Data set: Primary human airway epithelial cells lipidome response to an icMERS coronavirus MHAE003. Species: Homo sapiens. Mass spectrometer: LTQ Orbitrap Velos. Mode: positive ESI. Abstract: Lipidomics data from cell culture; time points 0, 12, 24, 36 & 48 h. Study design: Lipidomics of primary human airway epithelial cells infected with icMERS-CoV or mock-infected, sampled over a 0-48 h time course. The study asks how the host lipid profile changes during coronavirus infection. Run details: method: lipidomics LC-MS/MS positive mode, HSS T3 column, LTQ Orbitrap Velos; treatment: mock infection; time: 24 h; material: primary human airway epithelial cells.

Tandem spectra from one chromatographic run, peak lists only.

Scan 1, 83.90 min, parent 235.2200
{(79.112,2) | (84.113,4) | (105.079,3) | (112.125,5) | (121.091,7) | (123.141,7) | (124.022,5) | (137.151,9) | (139.163,8) | (150.005,5) | (150.975,4) | (153.983,4) | (174.116,15) | (175.178,49) | (176.146,18) | (179.185,20) | (193.108,100) | (193.896,6) | (207.261,10)}

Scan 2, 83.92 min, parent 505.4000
{(123.128,27) | (281.245,23) | (282.217,22) | (343.333,21) | (359.354,27) | (375.329,26) | (384.321,23) | (388.258,30) | (389.276,21) | (417.389,76) | (418.253,20) | (420.261,59) | (421.125,51) | (444.785,26) | (445.395,86) | (447.508,99) | (448.471,20) | (461.421,30) | (463.534,84) | (469.559,42) | (488.543,100) | (497.078,38)}

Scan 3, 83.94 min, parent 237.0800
{(116.968,35) | (134.978,4) | (152.989,1) | (195.036,100) | (237.083,12)}

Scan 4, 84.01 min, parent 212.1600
{(57.945,3) | (110.105,2) | (141.063,8) | (151.102,4) | (154.165,100) | (156.171,4) | (167.189,3) | (168.061,5) | (177.191,1) | (181.160,3) | (184.145,3) | (194.216,42) | (195.059,25) | (196.026,3) | (203.841,1)}

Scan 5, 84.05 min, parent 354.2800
{(103.131,100) | (118.841,5) | (175.202,55) | (312.338,1)}

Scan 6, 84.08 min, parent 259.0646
{(123.132,7) | (135.036,8) | (161.156,5) | (163.181,4) | (164.053,6) | (168.880,7) | (177.222,7) | (181.190,14) | (183.783,8) | (185.228,100) | (186.191,16) | (187.207,14) | (196.253,6) | (205.185,8) | (211.206,4) | (217.234,39) | (224.101,8) | (230.261,14) | (243.198,4)}

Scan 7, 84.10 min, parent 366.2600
{(221.221,12) | (224.038,9) | (227.288,8) | (245.238,6) | (256.246,9) | (260.309,10) | (264.257,7) | (268.335,20) | (279.274,8) | (281.142,21) | (293.308,10) | (303.374,10) | (306.310,54) | (307.374,21) | (308.288,26) | (309.340,9) | (320.291,20) | (321.378,6) | (325.096,6) | (332.412,6) | (348.334,100) | (349.365,78)}

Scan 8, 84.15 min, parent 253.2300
{(138.170,50) | (140.172,18) | (151.977,1) | (153.177,22) | (154.158,28) | (156.178,9) | (157.126,1) | (169.176,1) | (178.170,12) | (180.182,40) | (181.220,100) | (182.051,9) | (193.169,5) | (194.112,1) | (195.159,8) | (196.217,65) | (196.983,7) | (211.031,21) | (235.254,95) | (236.259,36)}

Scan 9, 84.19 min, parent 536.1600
{(149.045,33) | (167.055,14) | (221.084,9) | (223.063,9) | (239.095,6) | (281.051,51) | (299.062,100) | (302.909,6) | (320.919,12) | (322.915,7) | (341.018,6) | (344.976,11) | (358.844,7) | (359.028,15) | (415.036,53) | (417.857,36) | (433.852,5) | (434.860,7) | (451.863,11) | (476.759,9) | (476.870,87) | (503.108,13)}

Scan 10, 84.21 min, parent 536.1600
{(281.145,24) | (299.132,2) | (417.849,3) | (476.158,2) | (477.170,5) | (478.458,2) | (503.228,35) | (504.115,1) | (517.685,5) | (519.222,100) | (520.095,2) | (527.534,1)}

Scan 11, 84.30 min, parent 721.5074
{(184.115,27) | (185.046,9) | (533.572,10) | (537.760,9) | (551.697,14) | (580.780,20) | (595.504,29) | (597.743,29) | (605.302,9) | (617.143,8) | (623.727,20) | (637.258,24) | (639.571,8) | (661.381,38) | (662.131,16) | (663.782,35) | (677.561,9) | (679.679,24) | (692.070,12) | (702.909,43) | (703.981,100) | (704.856,26)}

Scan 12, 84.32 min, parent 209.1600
{(83.104,2) | (107.121,2) | (110.076,1) | (111.114,2) | (123.017,2) | (135.064,2) | (138.148,1) | (139.174,1) | (149.090,69) | (152.201,25) | (153.194,2) | (167.119,35) | (168.106,4) | (181.201,3) | (191.086,100) | (192.202,9)}
